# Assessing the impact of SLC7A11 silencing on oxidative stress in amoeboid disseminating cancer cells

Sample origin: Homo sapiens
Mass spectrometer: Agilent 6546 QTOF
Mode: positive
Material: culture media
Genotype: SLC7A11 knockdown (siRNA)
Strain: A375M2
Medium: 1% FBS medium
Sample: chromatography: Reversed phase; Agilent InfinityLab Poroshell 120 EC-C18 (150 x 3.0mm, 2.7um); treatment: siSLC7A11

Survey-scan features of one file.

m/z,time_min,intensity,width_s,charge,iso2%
102.091,4.26,5.9e3,12,-,-
204.133,4.27,4.2e4,10,1,-
107.072,4.27,3.8e4,6,1,7
105.044,4.27,3.3e4,7,1,10
329.059,4.27,3.1e4,5,2,-
137.046,4.27,3.0e4,5,1,-
122.059,4.27,2.6e4,5,-,-
360.022,4.27,2.4e4,5,-,-
781.215,4.27,2.0e4,5,1,-
108.043,4.27,1.8e4,6,-,-
245.148,4.27,1.6e4,13,1,-
236.997,4.27,1.5e4,7,-,-
109.051,4.27,1.4e4,6,-,-
158.128,4.27,1.4e4,8,-,-
344.044,4.27,1.2e4,5,-,-
246.046,4.27,9.6e3,6,-,-
321.070,4.27,7.5e3,7,-,-
803.197,4.27,6.9e3,6,-,-
871.116,4.27,6.7e3,8,-,-
446.086,4.27,5.8e3,9,-,-
673.080,4.27,5.6e3,9,-,-
685.108,4.29,1.9e4,6,-,-
679.091,4.29,1.8e4,7,1,17
701.074,4.29,1.2e4,6,1,-
348.032,4.29,1.1e4,4,-,-
138.065,4.29,1.1e4,5,-,-
110.071,4.29,1.0e4,7,-,-
511.045,4.29,6.8e3,6,-,-
382.003,4.29,6.5e3,7,-,-
459.012,4.31,1.5e4,8,1,-
213.543,4.31,9.2e3,5,-,-
304.185,4.31,8.7e3,8,-,-
155.973,4.31,8.2e3,10,-,-
301.031,4.31,8.2e3,8,-,-
707.089,4.31,7.9e3,7,-,-
273.049,4.31,7.6e3,5,-,-
205.027,4.31,7.5e3,7,-,-
723.055,4.31,6.9e3,5,-,-
281.060,4.32,2.7e4,8,1,20
313.010,4.32,2.4e4,6,1,13
539.144,4.32,2.4e4,6,1,26
464.027,4.32,1.5e4,7,1,-
442.052,4.32,1.5e4,7,1,-
267.005,4.32,1.0e4,6,-,-
430.072,4.32,9.9e3,6,-,-
473.001,4.32,9.7e3,7,-,-
253.065,4.32,8.8e3,6,-,-
295.032,4.32,7.8e3,5,-,-
251.068,4.32,7.6e3,7,-,-
289.049,4.32,7.0e3,5,-,-
480.993,4.32,6.8e3,6,-,-
190.052,4.32,6.7e3,6,-,-
281.072,4.32,6.5e3,6,-,-
283.138,4.34,4.1e4,26,-,-
189.050,4.34,2.6e4,8,-,-
235.055,4.34,2.3e4,8,1,17
158.091,4.34,2.2e4,20,-,-
327.065,4.34,2.0e4,8,1,-
432.084,4.34,1.8e4,6,1,20
454.066,4.34,9.0e3,6,-,-
599.084,4.34,8.6e3,5,-,-
343.042,4.34,8.5e3,9,-,-
106.013,4.34,8.3e3,9,-,-
343.959,4.34,8.0e3,9,-,-
593.069,4.34,7.6e3,6,-,-
470.043,4.36,4.0e4,6,1,-
476.059,4.36,3.6e4,5,1,-
621.066,4.36,2.5e4,6,1,-
241.153,4.36,2.0e4,32,1,-
256.175,4.36,1.7e4,23,-,-
540.071,4.36,1.7e4,6,-,-
395.052,4.36,1.6e4,6,1,-
124.023,4.36,1.6e4,9,-,-
175.118,4.36,1.6e4,24,-,-
627.083,4.36,1.2e4,6,1,-
303.042,4.36,1.2e4,7,1,-
173.091,4.36,9.9e3,9,-,-
772.091,4.36,9.7e3,6,1,-
605.089,4.36,9.7e3,6,1,28
334.991,4.36,8.0e3,6,-,-
112.086,4.36,6.9e3,15,-,-
778.105,4.36,6.7e3,5,-,-
923.113,4.36,5.9e3,5,-,-
497.116,4.37,2.6e4,6,1,-
541.079,4.37,2.4e4,6,1,-
352.097,4.37,1.4e4,6,1,-
374.079,4.37,1.2e4,6,1,-
692.103,4.37,1.1e4,4,1,-
547.097,4.37,1.1e4,6,-,-
214.001,4.37,1.1e4,7,-,-
188.002,4.37,9.6e3,8,-,-
198.023,4.37,9.3e3,6,-,-
535.062,4.37,8.6e3,6,-,-
127.086,4.37,8.3e3,9,-,-
152.018,4.37,8.3e3,8,-,-
204.089,4.37,7.8e3,7,-,-
341.002,4.37,6.6e3,7,-,-
401.006,4.37,6.5e3,9,-,-
519.090,4.37,6.4e3,6,-,-
391.058,4.37,6.4e3,7,-,-
